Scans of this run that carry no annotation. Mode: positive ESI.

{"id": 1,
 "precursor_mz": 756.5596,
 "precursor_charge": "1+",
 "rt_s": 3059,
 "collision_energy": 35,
 "peak_mz": [739.6876, 738.4824, 734.9378, 721.8848, 697.2017, 627.9966, 615.5224, 606.7150, 603.7079, 602.9808, 595.9302, 595.3073, 575.4011, 566.2440, 549.7005, 548.3432, 502.1832, 500.3701, 496.4852, 494.3676, 484.3405, 478.2454, 476.3351, 475.3469, 451.5490, 386.8775, 333.3502, 318.2568],
 "rel_int": [25, 37, 34, 28, 20, 45, 26, 36, 21, 9, 14, 11, 12, 11, 10, 44, 24, 100, 81, 52, 14, 57, 14, 10, 20, 10, 20, 17]}

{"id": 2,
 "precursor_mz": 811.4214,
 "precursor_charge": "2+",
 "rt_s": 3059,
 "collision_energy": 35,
 "peak_mz": [1223.5139, 1222.4757, 1166.4403, 1165.4783, 1164.4827, 1067.4637, 1066.5105, 1065.4832, 995.4231, 802.0496, 794.4664, 793.7592, 788.4877, 736.9388, 728.1352, 723.4754, 722.7662, 681.0090, 680.2372, 667.0506, 666.2402],
 "rel_int": [2, 6, 6, 15, 6, 2, 7, 3, 3, 3, 2, 8, 19, 100, 5, 4, 8, 13, 33, 4, 9]}

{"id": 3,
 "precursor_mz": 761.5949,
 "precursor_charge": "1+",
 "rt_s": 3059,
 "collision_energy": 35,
 "peak_mz": [744.5100, 743.4966, 741.9166, 739.1400, 718.6450, 643.2773, 632.4627, 620.6068, 585.0314, 578.8184, 577.4880, 549.3455, 548.4597, 547.5281, 546.7470, 523.2612, 506.3014, 505.3345, 504.2981, 503.3431, 502.3277, 497.3177, 496.2622, 479.5212, 478.3329, 419.2451, 327.3067, 265.1160],
 "rel_int": [11, 48, 11, 19, 17, 17, 23, 16, 16, 19, 12, 17, 49, 72, 46, 18, 14, 50, 78, 38, 76, 69, 100, 28, 42, 33, 12, 31]}

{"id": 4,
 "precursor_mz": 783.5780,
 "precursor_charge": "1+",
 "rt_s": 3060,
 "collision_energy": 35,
 "peak_mz": [765.4324, 763.6040, 749.3482, 742.4448, 731.1887, 725.9283, 724.0829, 671.5425, 649.0601, 642.6913, 639.0681, 606.3771, 600.3676, 590.4742, 579.5135, 521.3168, 520.2693, 503.4289, 502.4993, 501.5020, 478.4296, 468.2904, 462.4624, 458.9709, 456.9880, 443.0552, 368.3191, 319.3129],
 "rel_int": [25, 26, 6, 25, 11, 39, 29, 9, 6, 28, 14, 29, 10, 17, 6, 62, 41, 91, 100, 16, 7, 27, 26, 17, 26, 7, 14, 28]}

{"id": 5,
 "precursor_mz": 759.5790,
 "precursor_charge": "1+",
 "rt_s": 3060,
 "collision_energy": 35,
 "peak_mz": [741.4181, 725.4012, 723.0184, 630.6814, 618.5339, 597.4119, 578.1187, 575.4473, 503.7292, 502.2737, 497.3707, 496.3406, 478.4167, 455.1682, 447.5349, 443.4662, 430.0459, 429.0370, 420.2009, 414.6780, 329.3251, 295.0659, 282.2012, 281.1662, 255.0119, 250.1116, 249.2414, 221.2425],
 "rel_int": [26, 7, 7, 19, 19, 25, 14, 9, 27, 44, 20, 100, 44, 15, 8, 9, 12, 9, 7, 22, 16, 8, 7, 28, 9, 16, 8, 10]}

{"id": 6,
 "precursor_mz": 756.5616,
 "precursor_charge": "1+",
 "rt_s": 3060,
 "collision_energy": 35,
 "peak_mz": [738.3424, 719.9000, 711.5482, 710.6188, 709.7973, 696.4010, 686.3751, 683.3787, 629.2087, 615.4135, 601.8668, 573.6268, 502.3531, 500.1927, 496.1462, 493.6598, 478.4609, 477.0342, 476.4313, 473.0181, 454.2935, 446.1545, 445.0716, 434.5161, 417.2538, 339.3331, 289.1508, 263.2067],
 "rel_int": [26, 15, 24, 15, 19, 15, 19, 11, 45, 18, 5, 66, 24, 79, 30, 25, 100, 18, 8, 6, 10, 11, 28, 74, 8, 8, 5, 6]}

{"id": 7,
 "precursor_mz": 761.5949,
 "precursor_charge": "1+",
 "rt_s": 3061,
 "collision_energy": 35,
 "peak_mz": [744.2299, 743.3287, 739.3635, 638.5942, 630.0917, 620.6326, 593.0008, 578.6708, 576.4973, 548.3401, 547.5540, 527.0645, 522.4683, 520.4728, 509.5782, 508.7428, 505.0334, 502.1990, 499.5047, 497.3583, 479.5770, 478.2094, 430.0055, 369.3210, 290.9183, 281.0233, 249.1376, 220.8003],
 "rel_int": [12, 29, 19, 18, 13, 19, 17, 11, 36, 49, 61, 13, 11, 11, 13, 9, 100, 46, 22, 41, 20, 11, 15, 14, 10, 18, 11, 10]}

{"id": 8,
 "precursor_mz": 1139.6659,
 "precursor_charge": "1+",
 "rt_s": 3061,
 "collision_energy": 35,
 "peak_mz": [1121.5967, 1111.4800, 1082.5955, 1081.5671, 1053.5800, 1010.6277],
 "rel_int": [40, 3, 3, 100, 3, 4]}

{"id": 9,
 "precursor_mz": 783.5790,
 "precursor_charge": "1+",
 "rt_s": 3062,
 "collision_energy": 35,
 "peak_mz": [765.2066, 760.1912, 757.6030, 750.8209, 739.6628, 724.3087, 711.5335, 698.8109, 685.7328, 666.4113, 664.4479, 624.4271, 611.2204, 600.3748, 598.6181, 588.5709, 574.6649, 554.4441, 521.3860, 520.3671, 504.6111, 503.4698, 502.3983, 501.4402, 499.3597, 453.2740, 417.2028, 331.3090],
 "rel_int": [6, 7, 5, 9, 6, 20, 4, 10, 12, 13, 8, 6, 4, 18, 12, 5, 4, 12, 29, 28, 4, 100, 50, 5, 12, 10, 16, 6]}

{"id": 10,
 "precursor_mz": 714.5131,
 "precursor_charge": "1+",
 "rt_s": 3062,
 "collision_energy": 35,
 "peak_mz": [573.4345],
 "rel_int": [100]}

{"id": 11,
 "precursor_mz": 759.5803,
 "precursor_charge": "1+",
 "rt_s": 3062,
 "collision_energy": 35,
 "peak_mz": [741.4899, 736.0500, 735.1096, 618.4157, 599.7291, 596.8248, 595.9083, 576.2934, 562.0361, 521.4298, 504.2551, 502.8516, 502.1957, 497.3382, 496.4061, 479.5601, 478.2863, 456.4714, 429.3385, 416.0381, 342.1178, 325.2366, 321.3857, 281.9067, 281.0947, 265.2242, 249.2300, 245.2399],
 "rel_int": [22, 11, 40, 58, 12, 14, 24, 34, 9, 19, 10, 32, 100, 37, 46, 8, 92, 19, 12, 10, 8, 17, 15, 22, 37, 13, 16, 7]}

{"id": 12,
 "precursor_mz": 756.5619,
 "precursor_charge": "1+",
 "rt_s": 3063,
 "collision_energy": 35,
 "peak_mz": [739.5583, 738.5762, 734.5067, 720.4964, 710.3032, 709.3084, 696.6269, 640.1066, 636.2711, 628.8582, 615.6783, 606.4969, 599.0477, 573.3033, 533.5297, 520.4723, 518.5439, 505.1037, 504.2135, 502.6584, 500.3679, 495.9968, 478.7084, 478.0138, 476.4521, 419.4182, 283.0320, 255.0575],
 "rel_int": [20, 23, 19, 14, 19, 16, 8, 18, 16, 26, 25, 25, 22, 17, 19, 35, 20, 13, 19, 9, 100, 14, 23, 54, 29, 19, 31, 14]}

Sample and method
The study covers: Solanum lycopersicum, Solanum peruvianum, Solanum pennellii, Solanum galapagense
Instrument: LTQ-FT (Thermo Fisher Scientific)
This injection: tissue: fruit; organism: Solanum habrochaites; cultivar: LA1777
Project: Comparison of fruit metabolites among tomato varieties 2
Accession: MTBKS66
